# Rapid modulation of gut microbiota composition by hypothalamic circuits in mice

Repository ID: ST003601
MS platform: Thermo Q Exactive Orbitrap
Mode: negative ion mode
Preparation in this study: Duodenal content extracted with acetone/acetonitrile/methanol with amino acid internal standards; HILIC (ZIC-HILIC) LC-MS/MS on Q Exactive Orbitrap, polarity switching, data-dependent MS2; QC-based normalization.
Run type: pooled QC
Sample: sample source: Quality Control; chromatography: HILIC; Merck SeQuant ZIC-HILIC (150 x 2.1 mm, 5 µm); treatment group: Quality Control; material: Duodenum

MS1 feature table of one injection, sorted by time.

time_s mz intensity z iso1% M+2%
70 162.895 3.3e4 - - -
74 61.986 4.2e5 - - -
74 281.099 2.7e5 - - -
74 140.987 2.6e5 - - -
74 171.067 1.8e5 - - -
74 381.337 1.6e5 - - -
74 355.322 1.4e5 - - -
74 143.073 1.4e5 - - -
74 118.017 1.2e5 - - -
74 109.042 1.1e5 - - -
74 222.012 1.1e5 - - -
74 136.053 6.5e4 - - -
74 223.017 6.0e4 - - -
74 403.306 3.0e4 - - -
74 191.108 2.9e4 - - -
77 210.984 5.4e5 - - -
77 218.966 4.8e5 - - -
77 134.001 4.1e5 - - -
77 271.227 3.0e5 - - -
77 227.093 2.0e5 - - -
77 124.956 1.9e5 - - -
77 329.233 1.8e5 - - -
77 220.963 1.6e5 - - -
77 126.930 1.4e5 - - -
77 215.129 8.6e4 - - -
77 126.906 7.6e4 - - -
77 140.011 6.3e4 - - -
80 137.026 4.8e5 - - -
80 201.114 4.2e5 - - -
80 182.980 3.6e5 - - -
80 113.026 2.3e5 - - -
80 145.088 2.0e5 - - -
80 387.239 1.8e5 - - -
80 185.119 1.7e5 - - -
80 91.991 1.2e5 - - -
80 269.140 7.7e4 - - -
80 502.325 6.7e4 - - -
80 471.311 6.1e4 - - -
84 375.276 6.9e5 - - -
84 287.036 5.8e5 - - -
84 389.255 4.0e5 - - -
84 134.896 3.9e5 - - -
84 161.083 3.4e5 - - -
84 71.014 2.7e5 - - -
84 100.935 2.4e5 - - -
84 94.005 1.9e5 - - -
84 136.893 1.0e5 - - -
84 135.021 9.0e4 - - -
84 136.016 6.0e4 - - -
84 88.005 3.6e4 - - -
87 195.034 6.7e5 - - -
87 144.068 5.4e5 - - -
87 467.300 4.9e5 - - -
87 253.050 4.3e5 - - -
87 161.047 3.6e5 - - -
87 82.972 3.3e5 - - -
87 156.068 3.0e5 - - -
87 173.083 2.4e5 - - -
87 165.032 1.6e5 - - -
87 191.011 1.5e5 - - -
87 209.050 6.5e4 - - -
90 434.238 6.7e5 - - -
90 142.052 3.9e5 - - -
90 159.067 3.6e5 - - -
90 79.957 3.4e5 - - -
90 443.257 3.0e5 - - -
90 183.005 2.7e5 - - -
90 118.905 2.5e5 - - -
90 243.124 2.3e5 - - -
90 237.044 2.2e5 - - -
90 116.909 2.1e5 - - -
90 151.041 1.9e5 - - -
90 162.984 1.9e5 - - -
90 403.235 1.8e5 - - -
90 339.200 1.7e5 - - -
90 79.955 1.5e5 - - -
90 187.062 1.4e5 - - -
90 171.079 1.3e5 - - -
90 110.001 1.0e5 - - -
93 188.951 6.0e5 - - -
93 235.028 5.0e5 - - -
93 449.222 3.0e5 - - -
93 416.212 2.8e5 - - -
93 251.060 2.6e5 - - -
93 175.062 2.6e5 - - -
93 393.195 2.2e5 - - -
93 173.047 1.6e5 - - -
93 163.041 1.1e5 - - -
93 203.094 1.0e5 - - -
93 256.013 6.9e4 - - -
93 160.898 6.2e4 - - -
97 363.018 6.7e5 - - -
97 736.521 5.8e5 - - -
97 415.234 4.8e5 - - -
97 353.034 2.2e5 - - -
97 155.000 8.0e4 - - -
97 383.208 7.3e4 - - -
100 219.015 6.3e5 - - -
100 385.187 6.1e5 - - -
100 401.219 4.2e5 - - -
